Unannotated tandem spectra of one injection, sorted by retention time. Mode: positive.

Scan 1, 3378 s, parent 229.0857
55.0061/230|57.0170/136|69.0140/279|88.0740/138|95.0941/130|
100.0021/640|113.9570/128|115.0820/141|150.9451/148|229.0880/999

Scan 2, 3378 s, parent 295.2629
56.9810/50|73.0301/231|91.0950/225|225.0070/999|227.0440/163

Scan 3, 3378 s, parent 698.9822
167.0701/269|225.0201/575|239.0141/999|241.0311/245|295.0650/475|
297.0320/240|299.0410/245|371.0080/408|533.8010/276|636.1431/599

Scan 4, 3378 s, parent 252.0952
56.9111/462|59.0100/999|60.0501/353|101.1270/242|149.0351/226|
149.9890/186|195.9960/556|224.1280/225|234.1621/644|235.1020/801

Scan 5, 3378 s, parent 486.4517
60.0051/999|102.0121/97|332.1251/92|340.2830/110|374.8820/111|
402.8570/156|403.2800/110|426.3321/225|456.7860/108|468.3340/202

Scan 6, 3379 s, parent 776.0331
426.7000/628|441.7661/383|468.8760/624|483.8000/469|510.8961/999|
514.9210/902|542.8651/828|578.9030/780|606.0600/389|715.9460/684

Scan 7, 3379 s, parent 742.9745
184.0530/169|411.8941/271|426.8970/244|453.8430/425|468.0370/165|
468.8271/213|495.7640/461|510.8400/664|537.8940/999|619.8390/762

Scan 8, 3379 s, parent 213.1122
54.9991/759|57.0010/700|69.0250/999|71.0670/328|81.0120/365|
83.0530/420|95.1110/319|99.0160/597|157.0530/327|195.1310/319

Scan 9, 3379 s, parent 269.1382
55.0180/653|57.0490/804|71.0541/670|81.0461/260|95.0840/243|
100.0680/613|158.1431/999|200.0780/244|209.8930/410|224.1481/260

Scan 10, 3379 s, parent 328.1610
56.9580/39|73.0451/67|91.1141/74|98.9870/107|111.1051/28|
221.1060/647|225.0190/291|227.0710/48|230.0240/24|239.0000/999

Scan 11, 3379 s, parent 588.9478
356.7300/999|372.0121/246|388.8590/159|398.7910/562|413.9710/207|
439.8271/161|440.8510/631|456.0201/212|473.0710/111|482.8990/142

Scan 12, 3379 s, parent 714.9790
398.9080/310|425.7210/999|468.0240/764|482.7870/457|509.8210/886|
510.1440/387|513.7321/489|563.8890/294|577.9720/749|605.0900/569

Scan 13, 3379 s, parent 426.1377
101.1010/132|228.9890/644|270.9650/572|284.7301/57|289.2061/84|
349.1540/188|355.7371/999|383.9760/74|408.3130/68|409.0710/61

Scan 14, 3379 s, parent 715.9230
356.9620/281|384.8070/883|399.7810/345|426.7321/667|441.9130/382|
468.9051/765|483.9030/472|510.9101/999|514.8690/394|578.9481/587

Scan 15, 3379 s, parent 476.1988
142.0501/834|202.1490/492|227.0310/542|238.9660/429|239.9431/657|
284.0700/410|297.1100/615|297.8260/489|300.0451/659|372.0850/999

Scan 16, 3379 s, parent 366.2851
57.0010/755|58.9391/247|80.9910/348|82.9910/450|96.9751/284|
101.0980/999|121.1330/241|138.0031/333|324.3841/253|349.1730/345

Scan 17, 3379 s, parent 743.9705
184.0051/999|369.3060/136|401.6701/154|430.4950/232|457.7310/168|
499.9931/454|514.8580/628|541.8981/689|582.0010/187|623.9321/410

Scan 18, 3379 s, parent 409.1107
111.1110/55|166.9810/108|193.1191/78|229.0280/999|246.8910/104|
270.9680/444|289.0191/63|349.1901/89|352.8410/96|357.1710/62

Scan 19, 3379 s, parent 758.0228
148.9480/130|183.9810/999|299.0610/365|354.9900/130|356.7820/207|
359.0771/250|415.0051/108|426.9000/177|468.8550/141|552.9540/216

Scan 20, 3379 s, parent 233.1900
56.9870/999|59.0260/340|80.9351/259|105.1290/306|120.9931/371|
158.9750/272|162.9990/318|177.0690/582|178.1471/270|215.1921/235

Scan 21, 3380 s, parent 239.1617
56.9740/248|72.9840/386|88.9980/230|91.0220/520|95.0970/88|
105.0651/219|109.0740/120|123.0591/99|133.0900/86|221.0800/999

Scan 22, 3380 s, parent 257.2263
54.9540/283|56.9180/999|69.0030/321|71.0551/475|82.9850/312|
95.1001/404|109.1220/219|120.9910/311|183.0660/657|197.0411/292

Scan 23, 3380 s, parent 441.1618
57.0211/173|58.9410/328|73.9790/110|98.9041/999|100.0280/250|
353.0830/680|355.7451/195|357.8280/538|371.6920/931|399.9930/262

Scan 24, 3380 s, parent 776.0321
428.7430/396|443.7180/286|470.9890/510|485.8781/308|512.9260/999|
516.9870/232|544.8740/429|580.9470/372|593.7651/274|717.9291/388

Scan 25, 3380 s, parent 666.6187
102.0870/235|123.0820/195|147.1000/165|161.0810/145|175.2031/150|
256.9620/116|284.0840/182|369.4050/682|370.3850/999|476.2930/296

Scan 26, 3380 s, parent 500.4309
74.0050/999|75.0601/136|159.1280/68|202.2000/58|204.1790/84|
234.1860/65|284.8170/101|340.6681/58|427.1090/61|429.1051/96

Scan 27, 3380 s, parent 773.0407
148.9470/577|221.0520/858|225.0431/942|226.0550/939|239.1780/869|
381.7511/565|423.9090/999|507.9731/649|523.9040/535|540.0461/489

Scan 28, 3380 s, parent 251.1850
57.0070/603|58.9610/679|60.0080/215|98.8930/206|101.0881/296|
150.0530/249|163.0260/175|196.0410/717|234.0740/446|235.1781/999

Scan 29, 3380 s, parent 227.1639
55.0140/999|56.9430/25|68.9610/22|73.0001/195|81.0171/21|
83.1001/450|100.0790/28|121.0820/24|208.9640/29

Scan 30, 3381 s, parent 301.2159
99.0720/611|113.0890/774|133.0730/488|149.1860/408|173.0231/394|
210.9831/999|213.0690/514|254.9600/972|259.0741/477|283.1021/503

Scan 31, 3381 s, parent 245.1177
54.9831/683|81.0140/181|84.1140/228|99.1060/599|109.0731/195|
144.9630/367|160.8961/315|163.0200/540|216.8710/227|245.1181/999

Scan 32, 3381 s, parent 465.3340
73.0301/236|91.0361/264|123.1310/235|149.0351/316|202.0360/426|
360.2390/405|360.7500/195|361.1110/403|361.9561/999|431.9790/936

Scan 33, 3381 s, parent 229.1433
54.9670/185|68.9771/359|83.0530/134|95.0070/67|100.0630/999|
101.0400/64|105.0530/73|113.9840/190|115.0311/155|151.0130/144

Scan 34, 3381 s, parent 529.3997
86.1000/50|102.1390/302|103.1380/91|104.1080/874|184.0090/999|
258.0121/80|346.4150/50|456.7400/41|511.2870/264|529.3950/949

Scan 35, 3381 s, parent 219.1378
54.9300/53|59.0160/47|84.0420/61|100.1040/999|101.0330/46|
111.0770/99|112.0260/112|155.0191/58|155.9850/143|174.1821/77

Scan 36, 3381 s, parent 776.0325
387.9530/540|428.6960/687|444.8191/726|471.7970/993|486.8140/694|
498.7500/552|513.8030/912|517.8290/782|608.9741/999|718.9860/881

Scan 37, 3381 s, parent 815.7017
86.0400/64|184.0150/999|185.0060/151|483.8970/34|494.4621/34|
525.9720/21|551.8331/81|720.5420/22|756.6241/23|757.4800/61

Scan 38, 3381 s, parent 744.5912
184.0101/999|413.6600/84|455.7520/107|497.9700/164|512.9180/123|
513.2370/97|539.9360/213|603.5770/146|621.8770/166|744.5861/187

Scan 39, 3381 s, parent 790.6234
85.9240/82|133.1051/31|184.1080/999|185.0491/241|186.0590/109|
489.1660/38|497.2390/28|602.2311/48|607.4590/57|731.4481/101

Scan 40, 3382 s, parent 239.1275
56.9490/242|73.0160/439|89.0850/219|91.0610/626|105.0350/239|
109.0700/91|123.0600/205|137.0920/119|211.0850/91|221.0681/999

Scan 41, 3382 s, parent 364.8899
123.0850/105|150.9980/171|205.8200/110|255.2500/132|308.6831/316|
309.1261/999|309.7020/105|318.9630/179|336.7890/682|337.8951/200

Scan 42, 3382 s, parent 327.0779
56.9670/34|69.0990/27|72.9210/43|91.0010/92|94.9530/31|
98.9390/129|221.0840/719|225.0551/292|226.9060/48|239.1111/999

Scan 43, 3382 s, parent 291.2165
56.9911/970|58.9570/316|81.0770/269|95.0560/233|105.0680/499|
121.0630/999|123.0171/321|197.0061/656|231.0870/189|273.1370/309

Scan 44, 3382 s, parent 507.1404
123.0690/849|202.2411/159|318.2710/158|353.9081/158|381.8591/999|
411.9661/255|423.6880/579|424.8761/140|465.8270/190|472.2700/133

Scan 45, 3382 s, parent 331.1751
54.9370/80|56.9070/69|81.0840/65|90.9990/74|95.1170/55|
98.9710/999|148.9580/109|161.0920/53|271.0660/96|313.2421/53

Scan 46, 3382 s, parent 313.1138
55.0230/679|78.9700/48|81.1040/338|90.9810/999|92.0530/525|
99.0510/80|149.0661/450|149.9380/334|225.0701/759|225.9040/57

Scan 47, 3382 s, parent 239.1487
56.9720/272|59.0330/289|81.0070/258|95.0770/472|109.1131/230|
121.1160/225|180.9680/197|219.0181/306|220.0580/517|237.1680/999

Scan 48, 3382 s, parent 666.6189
102.0370/308|123.0940/187|135.0540/135|184.0850/182|369.3361/999|
476.1701/140|477.3190/218|485.4080/139|517.3380/145|517.8730/280

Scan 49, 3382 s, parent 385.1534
73.0350/233|91.0510/229|166.9860/214|223.0690/307|225.0370/747|
226.1140/248|226.9950/999|239.0110/359|240.9770/525|300.9750/420

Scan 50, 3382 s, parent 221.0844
56.9960/45|73.0461/236|75.0181/129|91.0751/261|93.0630/164|
109.0740/38|121.1400/49|148.9220/999|177.0851/57|209.0370/102

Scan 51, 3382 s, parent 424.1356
56.9791/39|80.9950/44|89.0220/47|99.0350/999|145.0410/35|
156.0741/68|210.1380/50|254.9140/37|354.0430/79|355.7131/86

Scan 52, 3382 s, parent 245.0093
54.9221/843|72.9220/236|83.1001/684|84.0820/525|99.0330/999|
118.9700/303|144.9751/322|160.9750/289|162.8350/382|216.9120/247

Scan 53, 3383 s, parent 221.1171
73.0260/924|73.9380/521|74.9840/57|86.9061/46|88.1111/48|
91.0350/999|95.0190/45|138.1540/42|165.9701/40|180.0141/70

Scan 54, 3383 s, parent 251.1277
56.9751/139|59.0280/999|95.0710/135|98.9730/290|120.0441/107|
148.9250/282|153.0600/56|163.0770/59|191.0110/57|233.2401/109

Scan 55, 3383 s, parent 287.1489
54.9750/195|57.0260/163|68.9970/494|72.9510/214|97.1150/166|
98.9690/999|111.1410/605|125.0200/238|142.9600/159|269.1430/149

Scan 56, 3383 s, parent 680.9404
432.0790/290|465.7321/253|473.5431/543|489.6780/210|504.0290/305|
515.7831/705|529.8720/211|549.9890/999|557.9720/313|618.0370/548

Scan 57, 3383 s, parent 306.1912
72.9850/48|88.0911/50|99.0040/999|100.9620/34|111.0751/33|
113.0071/75|142.9920/36|163.9710/141|165.0680/58|288.1041/43

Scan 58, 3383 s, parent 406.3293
149.0760/142|225.1270/193|227.0131/177|241.0321/227|242.8680/189|
285.2310/190|303.1530/128|334.6951/148|360.3231/999|360.6800/145

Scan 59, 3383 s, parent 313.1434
54.9170/605|56.9720/425|71.0180/339|80.9731/537|91.0890/566|
121.1050/529|139.0961/999|148.9810/447|203.0430/773|226.0410/682

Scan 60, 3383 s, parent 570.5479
66.9560/539|81.0841/999|85.0470/334|97.1081/326|111.1500/295|
121.1140/302|148.8261/381|225.2130/811|254.2810/321|511.2171/331

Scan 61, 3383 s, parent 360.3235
56.9090/283|98.9071/247|107.0420/247|109.0301/282|123.0880/348|
128.9980/999|163.0810/315|185.1150/653|301.0821/791|343.1900/326

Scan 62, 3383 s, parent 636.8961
401.6590/566|413.9920/790|415.6520/531|430.0831/575|443.9180/667|
485.7931/548|486.7280/500|513.8431/999|556.0190/944|621.9380/540

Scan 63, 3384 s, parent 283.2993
54.9650/112|88.0640/394|142.0110/999

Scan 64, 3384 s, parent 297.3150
54.9470/159|57.0020/190|73.0190/185|81.0310/107|91.0820/283|
111.1021/108|225.0721/226|226.1291/157|227.0190/999|229.0110/128

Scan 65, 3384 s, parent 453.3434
71.0540/111|123.0931/113|209.0471/141|209.8770/131|210.2490/319|
227.1750/128|276.7850/138|340.2300/134|353.1940/106|435.2520/999

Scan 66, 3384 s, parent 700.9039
167.0771/216|221.2570/224|225.0110/338|225.9731/252|239.2030/226|
240.0361/321|295.0800/329|372.2090/214|534.9880/400|636.9870/999

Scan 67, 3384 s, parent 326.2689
57.0080/431|58.9361/995|71.0620/356|88.1030/263|89.0370/301|
95.0010/161|121.0700/419|183.0290/396|241.8970/999|269.0861/303

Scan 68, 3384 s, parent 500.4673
56.9120/40|59.0271/75|74.0881/999|102.1191/113|139.0770/54|
185.0980/103|203.0560/136|214.1360/44|384.9120/46|458.1380/41

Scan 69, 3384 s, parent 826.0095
184.0541/563|339.3581/297|476.6971/207|477.0190/232|494.7880/209|
511.2601/235|525.5461/191|620.7510/213|684.9791/999|782.6120/189

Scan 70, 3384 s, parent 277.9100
57.0500/557|90.9360/619|108.0360/242|132.0971/257|132.9590/294|
220.9540/291|222.0330/718|232.0150/225|235.0620/246|236.1350/999

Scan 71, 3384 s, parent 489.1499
104.9450/815|119.0620/238|123.0261/787|242.8911/239|393.1031/233|
400.9470/487|403.0000/341|411.1641/911|418.9211/999|471.3930/377

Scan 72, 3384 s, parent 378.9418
203.1400/200|232.1271/634|250.0431/730|284.9420/262|301.1771/225|
308.7090/573|314.8771/205|318.9090/681|333.0790/191|336.9150/999

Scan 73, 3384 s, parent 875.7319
81.0091/426|95.0331/329|449.2780/603|576.3911/488|576.7820/305|
577.7100/389|578.5970/386|601.5690/473|602.5660/999|624.7920/320

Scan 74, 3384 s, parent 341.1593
56.9240/136|71.0501/80|73.0091/286|73.9980/177|84.9490/83|
91.0680/999|91.9570/353|98.9601/331|99.9980/140|325.8900/316

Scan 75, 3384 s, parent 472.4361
71.0091/450|88.0760/347|105.8671/313|289.0090/420|334.8710/408|
356.8781/999|413.2280/376|438.9731/327|454.3280/435|455.0161/309

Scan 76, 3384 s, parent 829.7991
184.1351/999|523.5311/682|551.4230/219|570.4750/906|570.8790/811|
573.4301/218|624.6070/267|645.5710/302|646.5200/586|770.4660/378

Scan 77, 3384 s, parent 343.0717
73.0000/999|91.0090/665|101.0320/247|105.0720/662|163.0550/953|
211.0601/239|255.0610/411|283.0680/191|326.8180/171|327.2080/192

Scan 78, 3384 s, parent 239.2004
57.0240/202|68.9990/134|72.9601/451|88.9770/230|91.0400/544|
95.0900/115|105.0310/212|109.0110/118|123.0480/131|221.1431/999

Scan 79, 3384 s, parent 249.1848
56.9601/550|58.9550/388|81.0230/627|101.0280/799|105.0280/398|
161.1101/574|162.0620/490|204.1050/323|222.1911/273|232.1750/999

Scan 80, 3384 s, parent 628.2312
221.0891/428|223.0600/999|225.1470/370|227.0690/572|239.1570/655|
240.9210/706|297.0420/368|298.1841/384|355.1190/546|371.0380/334

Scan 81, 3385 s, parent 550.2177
222.1020/142|238.9990/176|240.0570/113|241.0690/110|241.9660/113|
356.7470/422|384.7411/999|426.7950/536|468.8500/462|510.9770/149

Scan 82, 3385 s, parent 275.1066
56.9430/179|71.0451/167|95.1060/187|105.0230/999|109.0380/215|
121.0581/181|146.9911/160|149.0850/213|196.9850/534|256.9980/147

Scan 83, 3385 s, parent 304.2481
54.9200/45|57.0360/36|68.9690/319|83.1100/41|99.1040/75|
111.0530/999|113.0960/129|117.0611/32|199.0860/79|215.1770/40

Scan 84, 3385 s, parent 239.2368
56.9590/274|69.0820/107|72.9931/524|80.9890/129|89.0440/212|
90.9710/742|95.1130/118|105.0101/288|148.9971/124|221.0701/999

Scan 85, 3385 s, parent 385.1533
72.9570/164|91.0110/135|101.0790/385|111.0250/526|128.9901/999|
147.1390/682|167.0891/132|227.0210/272|227.9940/186|355.0530/476

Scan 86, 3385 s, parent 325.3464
57.0710/999|71.0640/651|85.0990/858|99.0860/306|111.0650/439|
129.1510/427|135.1440/512|151.0891/390|163.1430/388|229.0600/466

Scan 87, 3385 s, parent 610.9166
222.0140/166|238.9900/228|239.9890/153|284.9940/129|285.8311/118|
298.9970/199|299.9930/238|355.0720/676|356.1041/999|510.8771/124

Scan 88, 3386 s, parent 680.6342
313.3260/999|473.9420/657|496.2240/919|496.5380/628|515.8201/489|
550.0270/551|552.2321/664|563.8121/476|608.4040/929|660.0190/460

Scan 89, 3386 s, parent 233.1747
54.9421/274|57.0091/999|59.0110/293|68.9961/342|130.9500/356|
134.9850/436|149.0711/288|176.9821/280|191.0870/303|215.1740/722

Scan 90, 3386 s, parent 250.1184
57.0191/451|81.0480/880|101.0810/545|105.0740/297|119.0690/257|
162.0721/270|176.1960/243|204.2400/288|221.0801/226|232.0930/999

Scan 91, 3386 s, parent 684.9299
298.9211/264|355.0410/384|357.1041/467|358.9771/424|360.9141/626|
431.0070/999|469.8961/296|519.9501/612|553.8980/629|621.9380/518

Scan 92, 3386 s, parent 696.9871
386.7920/211|428.8401/372|443.8850/150|470.9340/183|512.9440/451|
527.9660/379|530.8740/485|555.0001/999|559.8440/164|632.9971/787

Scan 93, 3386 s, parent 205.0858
87.9990/279|114.9450/448|123.9741/330|133.0290/563|135.0091/256|
148.9841/285|149.9250/843|163.9110/322|177.9531/999|188.0920/417

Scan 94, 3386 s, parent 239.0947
73.0910/241|91.0470/289|92.0690/148|94.9570/171|97.0320/205|
105.0170/208|138.9860/161|142.0840/133|197.9791/142|222.1130/999

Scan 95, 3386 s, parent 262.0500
68.9620/110|99.0350/642|158.8150/150|159.8510/238|161.0631/151|
166.0321/129|177.9550/999|217.9621/165|219.9761/202|234.1571/136

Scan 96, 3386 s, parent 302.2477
54.9520/105|57.0181/70|85.0650/58|99.0141/999|102.0601/131|
140.9891/89|202.0140/65|213.1161/156|256.0621/46|284.0781/41

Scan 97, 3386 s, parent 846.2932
167.1170/236|184.0141/839|225.0010/999|239.0811/773|295.1221/349|
298.9010/301|379.9950/166|587.2371/166|667.9490/223|820.6630/141

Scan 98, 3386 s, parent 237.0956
56.9321/933|58.9550/999|95.1190/493|105.0981/623|107.0590/706|
121.1000/764|149.0990/682|180.9700/557|191.1221/549|220.0230/770

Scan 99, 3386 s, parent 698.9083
221.0670/577|221.9790/491|225.1330/892|225.9861/330|238.9050/555|
240.0670/666|295.0240/430|298.8741/338|532.8171/850|635.0380/999

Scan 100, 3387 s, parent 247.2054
68.9661/712|95.0140/679|107.0040/471|115.9951/421|121.1630/999|
131.0500/432|135.1200/573|176.9601/529|187.1990/556|229.1441/999

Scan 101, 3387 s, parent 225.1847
54.9270/999|57.0610/57|69.0110/62|79.0470/125|81.0471/396|
95.0470/41|97.0760/36|105.0441/748|146.9830/128|197.1070/46

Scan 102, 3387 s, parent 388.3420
57.0450/102|71.0650/200|101.0180/261|111.0920/591|129.0070/999|
147.0260/442|226.9580/104|285.2010/112|302.0261/92|354.8871/112

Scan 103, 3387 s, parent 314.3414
57.0190/46|81.0960/308|91.1151/999|92.0930/570|99.0780/74|
149.0121/408|150.0210/276|153.0470/36|225.0511/687|226.0220/74

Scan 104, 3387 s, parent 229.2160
55.0320/125|69.0841/222|88.0551/65|95.1250/84|100.0800/999|
105.0300/72|114.0750/109|115.0080/87|151.0030/83|211.0230/58

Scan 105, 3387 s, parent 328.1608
56.9230/38|98.9781/999|174.9100/69|176.8210/42|220.9980/59|
222.1060/181|226.0790/47|238.8270/47|239.2730/69|240.0850/227

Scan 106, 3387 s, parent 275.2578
56.9850/193|68.9980/134|71.0030/137|86.9530/143|105.0381/999|
108.9760/242|123.0500/146|149.0110/222|196.8910/398|215.0561/156

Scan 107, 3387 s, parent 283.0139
54.9481/110|88.0680/378|142.0941/999

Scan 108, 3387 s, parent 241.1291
54.9911/431|56.9451/572|68.9690/405|71.0610/308|83.1020/364|
95.0441/378|97.0020/332|109.0660/671|183.9911/588|223.1630/999

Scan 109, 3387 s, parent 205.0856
81.0280/328|95.0811/461|109.0760/429|119.0690/360|123.0640/506|
133.1130/528|147.0461/368|151.0430/473|163.0650/999|189.1591/481

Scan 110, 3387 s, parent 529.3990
84.0181/79|102.1000/109|104.0371/653|184.0670/999|184.8070/108|
185.1540/149|201.9681/70|369.2520/270|369.7861/77|512.4190/217

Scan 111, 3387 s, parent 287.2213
54.9770/125|57.0630/166|62.9061/121|68.9911/231|93.1101/134|
99.0171/999|111.0900/390|125.0810/108|163.0301/120|269.0880/182

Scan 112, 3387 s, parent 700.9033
69.9460/112|184.0830/999|202.1140/91|227.0540/98|239.0221/83|
284.0960/83|285.1310/97|328.1390/92|354.9260/101|637.9611/171

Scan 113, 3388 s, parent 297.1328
54.9190/261|56.9610/122|72.9741/214|74.9510/86|81.0041/165|
90.9910/286|225.1020/322|226.0350/167|227.0180/999|229.0390/155

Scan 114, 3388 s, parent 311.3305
56.9441/39|69.0571/36|71.0310/25|72.9840/153|83.0910/30|
91.0910/141|221.0750/790|224.9860/381|226.9921/67|238.9890/999

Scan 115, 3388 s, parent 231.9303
83.0430/323|99.0351/915|105.0311/451|110.9451/635|113.8590/416|
132.1280/675|172.0660/426|176.8830/387|195.8560/332|204.2060/999

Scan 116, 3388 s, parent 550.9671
221.1390/67|238.9921/118|240.1611/77|241.0360/65|242.0760/73|
356.9890/165|384.8270/999|426.8260/725|468.9200/412|511.0130/137

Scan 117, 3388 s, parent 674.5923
84.0051/205|147.1880/250|382.6970/635|397.9970/216|424.9520/399|
439.4260/243|466.8741/340|509.0260/408|524.0680/348|550.9600/999

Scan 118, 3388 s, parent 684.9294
83.9951/476|227.0480/527|354.7570/846|356.9600/980|360.9651/999|
362.0270/659|535.9380/587|549.0760/531|555.7101/501|623.9301/497

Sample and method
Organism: Homo sapiens
Instrument: Orbitrap Eclipse
Method: MS/MS in quadrupole linear ion trap
Material: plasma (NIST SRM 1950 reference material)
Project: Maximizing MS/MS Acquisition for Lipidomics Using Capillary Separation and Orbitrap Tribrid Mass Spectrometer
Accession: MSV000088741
